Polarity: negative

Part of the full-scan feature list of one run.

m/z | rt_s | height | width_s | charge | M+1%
402.089 | 255 | 7.5e2 | 5 | - | -
595.160 | 255 | 2.7e2 | 5 | - | -
825.249 | 255 | 2.3e2 | 4 | - | -
794.989 | 255 | 2.5e1 | 4 | - | -
402.093 | 256 | 1.9e2 | 7 | - | -
1249.313 | 256 | 1.2e2 | 3 | - | -
602.154 | 256 | 5.5e1 | 3 | 2 | 39
693.071 | 256 | 5.3e1 | 5 | - | -
1251.321 | 256 | 3.1e1 | 5 | - | -
1360.360 | 257 | 1.8e2 | 5 | - | -
246.937 | 257 | 2.6e1 | 22 | - | -
825.247 | 260 | 6.4e2 | 5 | 1 | 43
250.947 | 261 | 2.7e1 | 14 | - | -
158.893 | 264 | 2.9e1 | 13 | - | -
161.893 | 266 | 3.5e1 | 39 | - | -
144.898 | 266 | 2.5e1 | 12 | - | -
250.942 | 267 | 2.2e1 | 26 | - | -
446.046 | 269 | 9.1e2 | 3 | 1 | 48
477.061 | 270 | 2.4e3 | 3 | 1 | 26
578.991 | 270 | 7.7e1 | 5 | - | -
146.902 | 270 | 2.2e1 | 8 | - | -
1179.286 | 271 | 1.1e2 | 7 | 1 | 67
146.898 | 271 | 3.4e1 | 24 | - | -
567.140 | 271 | 3.2e1 | 7 | 2 | 76
577.156 | 275 | 1.4e4 | 4 | 1 | 22
679.086 | 275 | 5.0e2 | 3 | - | -
723.048 | 275 | 2.9e2 | 3 | - | -
725.077 | 275 | 2.9e2 | 5 | - | -
681.079 | 275 | 2.2e2 | 3 | - | -
677.084 | 275 | 2.1e2 | 3 | 1 | 38
722.052 | 275 | 1.9e2 | 3 | - | -
672.072 | 275 | 6.3e1 | 3 | - | -
645.146 | 275 | 5.2e1 | 6 | - | -
566.202 | 277 | 3.7e1 | 5 | - | -
973.234 | 277 | 2.5e1 | 8 | - | -
991.232 | 280 | 3.9e1 | 9 | - | -
992.255 | 281 | 2.0e1 | 10 | - | -
144.897 | 283 | 2.6e1 | 16 | - | -
143.899 | 284 | 1.9e1 | 16 | - | -
389.126 | 287 | 3.3e2 | 4 | 1 | 26
341.107 | 287 | 6.5e1 | 7 | - | -
193.052 | 287 | 3.1e1 | 10 | - | -
1375.351 | 289 | 1.9e2 | 5 | 1 | 64
666.177 | 289 | 4.2e1 | 4 | - | -
505.133 | 291 | 1.2e2 | 3 | - | -
164.894 | 291 | 4.8e1 | 145 | - | -
735.073 | 292 | 1.6e3 | 3 | 1 | 40
732.065 | 292 | 8.6e2 | 3 | - | -
677.138 | 292 | 7.3e2 | 4 | 1 | 34
224.067 | 292 | 6.2e2 | 6 | 1 | 24
679.153 | 292 | 4.5e2 | 3 | - | -
807.035 | 292 | 4.1e2 | 3 | - | -
804.032 | 292 | 3.3e2 | 3 | 1 | 81
728.073 | 292 | 3.0e2 | 6 | - | -
734.074 | 292 | 3.0e2 | 4 | - | -
1075.152 | 292 | 2.8e2 | 3 | - | -
801.034 | 292 | 2.4e2 | 3 | - | -
1131.073 | 292 | 2.2e2 | 3 | - | -
340.078 | 292 | 1.9e2 | 3 | - | -
809.034 | 292 | 1.7e2 | 3 | - | -
739.069 | 292 | 1.7e2 | 6 | - | -
1133.071 | 292 | 1.5e2 | 3 | - | -
730.066 | 292 | 1.4e2 | 3 | - | -
1129.070 | 292 | 1.3e2 | 3 | - | -
427.105 | 292 | 1.2e2 | 6 | - | -
731.067 | 292 | 1.1e2 | 7 | - | -
1128.063 | 292 | 1.0e2 | 6 | - | -
482.964 | 292 | 8.8e1 | 6 | - | -
481.969 | 292 | 7.2e1 | 4 | - | -
703.118 | 292 | 7.1e1 | 8 | - | -
877.969 | 292 | 5.2e1 | 6 | - | -
879.972 | 292 | 4.7e1 | 5 | - | -
163.040 | 292 | 4.6e1 | 5 | - | -
486.965 | 292 | 4.3e1 | 7 | - | -
742.072 | 292 | 3.5e1 | 7 | - | -
511.959 | 292 | 3.2e1 | 4 | - | -
695.153 | 292 | 3.2e1 | 5 | - | -
165.054 | 292 | 3.1e1 | 6 | - | -
187.892 | 292 | 2.5e1 | 6 | - | -
188.889 | 292 | 1.9e1 | 8 | - | -
438.996 | 293 | 2.6e2 | 6 | - | -
164.047 | 293 | 2.6e2 | 4 | - | -
208.037 | 293 | 1.5e2 | 3 | - | -
649.179 | 293 | 1.1e2 | 6 | 1 | 38
115.004 | 293 | 1.1e2 | 4 | - | -
619.065 | 293 | 9.2e1 | 9 | - | -
149.025 | 293 | 5.3e1 | 4 | - | -
159.894 | 293 | 4.7e1 | 170 | - | -
719.063 | 293 | 4.0e1 | 7 | - | -
456.002 | 293 | 3.6e1 | 4 | - | -
178.846 | 293 | 3.5e1 | 11 | - | -
161.895 | 293 | 3.4e1 | 11 | - | -
223.054 | 294 | 1.1e3 | 8 | - | -
156.895 | 294 | 4.4e1 | 249 | - | -
146.897 | 295 | 2.2e1 | 9 | - | -
398.997 | 296 | 2.2e1 | 7 | - | -
735.073 | 297 | 9.7e2 | 4 | - | -
133.012 | 297 | 5.1e2 | 4 | - | -
733.073 | 297 | 4.1e2 | 4 | - | -
179.072 | 297 | 1.3e2 | 4 | - | -
